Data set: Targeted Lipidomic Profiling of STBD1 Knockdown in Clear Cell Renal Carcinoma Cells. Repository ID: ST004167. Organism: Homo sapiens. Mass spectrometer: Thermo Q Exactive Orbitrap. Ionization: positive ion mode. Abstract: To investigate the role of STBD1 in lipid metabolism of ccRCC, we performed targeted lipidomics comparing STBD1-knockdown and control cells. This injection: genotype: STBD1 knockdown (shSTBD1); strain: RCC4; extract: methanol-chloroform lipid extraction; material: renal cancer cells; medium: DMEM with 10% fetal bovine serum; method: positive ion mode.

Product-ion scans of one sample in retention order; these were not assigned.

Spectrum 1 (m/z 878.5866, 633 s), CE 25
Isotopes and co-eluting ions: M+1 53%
86.097, 0.25; 90.067, 0.06; 146.982, 0.83; 184.073, 0.06;
467.251, 0.02; 605.550, 0.20; 627.533, 0.62; 627.639, 0.02;
751.525, 0.49; 810.599, 1.00

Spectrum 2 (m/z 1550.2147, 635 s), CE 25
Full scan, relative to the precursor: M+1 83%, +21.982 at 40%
86.097, 0.05; 184.074, 1.00; 762.600, 0.07; 788.616, 0.07;
1550.207, 0.03

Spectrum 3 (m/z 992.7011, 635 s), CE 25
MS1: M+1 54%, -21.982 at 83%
86.097, 0.01; 127.073, 0.02; 146.982, 0.03; 184.074, 0.02;
396.987, 0.01; 637.756, 0.02; 748.658, 0.01; 751.529, 0.02;
810.601, 0.03; 992.701, 1.00

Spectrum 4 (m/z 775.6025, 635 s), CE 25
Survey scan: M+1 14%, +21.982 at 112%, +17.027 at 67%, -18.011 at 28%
86.097, 0.06; 146.982, 0.03; 184.074, 1.00; 185.077, 0.18;
186.078, 0.06; 592.529, 0.03; 775.594, 0.03

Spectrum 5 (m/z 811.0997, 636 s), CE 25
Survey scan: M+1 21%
86.097, 0.32; 95.086, 0.04; 146.982, 1.00; 184.073, 0.60;
605.551, 0.11; 606.554, 0.13; 627.532, 0.25; 628.536, 0.30;
751.526, 0.15; 752.529, 0.24

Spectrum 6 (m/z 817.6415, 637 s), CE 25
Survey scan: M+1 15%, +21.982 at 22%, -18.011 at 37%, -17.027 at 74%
86.097, 0.06; 125.000, 0.03; 184.073, 1.00; 185.077, 0.35;
186.078, 0.23; 187.082, 0.02; 817.635, 0.06

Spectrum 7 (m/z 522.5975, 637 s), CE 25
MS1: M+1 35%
522.435, 0.01; 522.467, 0.01; 522.598, 1.00; 522.762, 0.01

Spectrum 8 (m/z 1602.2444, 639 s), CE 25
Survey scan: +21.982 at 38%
86.097, 0.07; 146.982, 0.02; 184.074, 1.00; 185.077, 0.06;
198.089, 0.02; 788.617, 0.05; 789.620, 0.04; 814.633, 0.04;
815.637, 0.04

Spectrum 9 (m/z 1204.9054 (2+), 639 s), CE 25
86.097, 0.34; 146.982, 0.78; 605.551, 0.15; 627.533, 0.53;
628.536, 0.18; 751.525, 0.46; 752.529, 0.22; 810.599, 1.00;
811.602, 0.47; 812.606, 0.07

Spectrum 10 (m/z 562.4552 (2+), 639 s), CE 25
97.484, 0.08; 114.037, 0.08; 160.043, 1.00; 217.064, 0.18;
482.936, 0.09; 483.439, 0.25; 789.804, 0.16; 790.805, 0.19;
964.866, 0.14; 965.874, 0.22

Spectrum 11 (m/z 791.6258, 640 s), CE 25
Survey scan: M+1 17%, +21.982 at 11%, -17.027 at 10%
86.097, 0.05; 125.000, 0.02; 184.074, 1.00; 185.077, 0.35;
186.078, 0.25; 187.082, 0.03; 791.627, 0.06

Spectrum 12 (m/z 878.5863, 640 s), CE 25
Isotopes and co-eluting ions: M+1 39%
86.097, 0.28; 90.067, 0.06; 146.982, 0.81; 184.074, 0.10;
467.257, 0.03; 605.551, 0.23; 627.533, 0.65; 751.525, 0.54;
810.598, 1.00

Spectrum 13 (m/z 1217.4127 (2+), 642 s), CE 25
86.097, 0.37; 146.982, 0.91; 605.547, 0.16; 627.533, 0.50;
653.550, 0.29; 751.527, 0.47; 777.540, 0.19; 810.598, 1.00;
811.603, 0.25; 836.614, 0.48

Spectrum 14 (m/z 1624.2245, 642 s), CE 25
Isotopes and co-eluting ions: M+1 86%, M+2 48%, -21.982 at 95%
86.097, 0.50; 146.982, 1.00; 605.551, 0.16; 627.534, 0.50;
631.567, 0.12; 653.548, 0.48; 751.526, 0.39; 777.540, 0.38;
810.599, 0.85; 836.614, 0.70

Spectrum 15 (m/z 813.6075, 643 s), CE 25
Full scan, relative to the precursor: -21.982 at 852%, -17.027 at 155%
86.097, 0.11; 146.982, 0.20; 184.074, 1.00; 185.077, 0.14;
186.078, 0.04; 608.558, 0.05; 629.540, 0.04; 630.543, 0.11;
754.535, 0.09; 813.610, 0.14

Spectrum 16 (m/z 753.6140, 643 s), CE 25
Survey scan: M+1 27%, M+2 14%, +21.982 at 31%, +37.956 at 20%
86.097, 0.04; 146.982, 0.04; 184.074, 1.00; 361.274, 0.03;
362.277, 0.04; 392.291, 0.02; 753.625, 0.03

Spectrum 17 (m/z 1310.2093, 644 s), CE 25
86.097, 0.04; 184.074, 1.00; 788.617, 0.16

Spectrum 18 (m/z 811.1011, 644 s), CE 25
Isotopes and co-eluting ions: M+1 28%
86.097, 0.34; 95.086, 0.03; 146.982, 1.00; 184.073, 0.34;
605.551, 0.12; 606.556, 0.11; 627.532, 0.26; 628.536, 0.30;
751.524, 0.14; 752.528, 0.21

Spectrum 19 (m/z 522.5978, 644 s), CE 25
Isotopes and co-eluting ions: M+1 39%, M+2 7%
522.437, 0.01; 522.598, 1.00; 522.761, 0.01

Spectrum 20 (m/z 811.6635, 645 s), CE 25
86.097, 0.32; 87.100, 0.04; 146.982, 1.00; 147.985, 0.05;
184.074, 0.70; 606.554, 0.24; 627.533, 0.09; 628.536, 0.58;
751.526, 0.03; 752.528, 0.40

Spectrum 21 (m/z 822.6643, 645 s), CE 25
81.071, 0.03; 86.097, 0.05; 95.086, 0.03; 184.074, 1.00;
681.582, 0.30; 822.659, 0.04

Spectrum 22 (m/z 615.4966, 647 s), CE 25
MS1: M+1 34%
89.060, 0.02; 133.086, 0.02; 235.128, 0.02; 275.327, 0.02;
451.229, 0.02; 615.493, 1.00

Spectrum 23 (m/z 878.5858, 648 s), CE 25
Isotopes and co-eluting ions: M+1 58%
86.097, 0.28; 90.067, 0.06; 146.982, 0.82; 184.074, 0.10;
467.254, 0.02; 605.552, 0.22; 627.533, 0.63; 751.525, 0.54;
810.599, 1.00

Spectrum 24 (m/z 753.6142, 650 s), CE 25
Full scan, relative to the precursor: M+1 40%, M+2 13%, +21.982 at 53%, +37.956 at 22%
86.097, 0.04; 184.074, 1.00

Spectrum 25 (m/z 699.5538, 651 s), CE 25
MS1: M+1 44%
95.904, 0.01; 144.008, 0.01; 148.108, 0.01; 585.189, 0.01;
699.554, 1.00

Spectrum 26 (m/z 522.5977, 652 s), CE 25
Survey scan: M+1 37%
522.437, 0.01; 522.598, 1.00; 522.762, 0.01

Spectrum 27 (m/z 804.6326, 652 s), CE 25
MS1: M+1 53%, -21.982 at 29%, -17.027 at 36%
184.074, 0.04; 185.078, 0.01; 201.163, 0.01; 392.293, 0.01;
413.305, 0.01; 605.551, 0.01; 804.633, 1.00

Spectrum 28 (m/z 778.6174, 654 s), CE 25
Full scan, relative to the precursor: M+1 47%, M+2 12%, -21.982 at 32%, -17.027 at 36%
184.074, 0.05; 185.077, 0.01; 387.290, 0.01; 778.618, 1.00

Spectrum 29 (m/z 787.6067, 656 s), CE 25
86.097, 0.04; 184.074, 1.00; 185.077, 0.06

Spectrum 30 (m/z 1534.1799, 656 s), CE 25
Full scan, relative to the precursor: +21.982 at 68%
86.097, 0.04; 97.482, 0.02; 184.074, 1.00; 788.618, 0.15
